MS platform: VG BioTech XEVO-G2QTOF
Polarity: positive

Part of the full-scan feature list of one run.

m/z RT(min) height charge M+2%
107.048 3.41 4.7e1 - -
140.106 3.45 6.7e2 - -
141.114 3.45 9.9e1 - -
240.158 3.45 1.6e3 - -
112.075 3.45 3.4e2 - -
96.081 3.45 1.5e2 - -
236.182 3.52 1.8e2 - -
235.180 3.53 1.3e3 - -
86.096 3.53 1.0e3 1 -
933.253 3.66 2.2e2 - -
934.235 3.68 1.0e2 - -
914.240 3.69 5.6e1 - -
933.239 3.70 3.4e2 - -
541.163 3.70 4.8e1 - -
932.248 3.71 7.2e2 - -
934.220 3.71 1.2e2 - -
687.239 3.71 8.3e1 - -
914.219 3.71 7.5e1 - -
817.259 3.71 4.5e1 - -
853.285 3.71 9.1e1 - -
852.273 3.71 8.8e1 - -
659.227 3.71 4.8e1 - -
834.273 3.72 1.5e2 - -
933.222 3.72 2.8e2 - -
852.299 3.72 1.4e2 - -
705.219 3.72 1.4e2 - -
935.234 3.73 5.4e1 - -
933.259 3.75 5.3e2 1 -
611.163 3.90 1.7e2 - -
465.110 3.90 1.2e2 - -
129.053 3.90 7.1e1 - -
303.049 3.91 1.2e3 - -
304.048 3.91 1.3e2 - -
612.157 3.95 6.2e1 - -
137.021 4.07 1.1e2 - -
303.051 4.08 2.8e3 1 -
287.055 4.12 8.6e3 1 -
451.115 4.13 1.1e2 - -
153.019 4.14 1.8e2 - -
449.101 4.19 3.2e2 - -
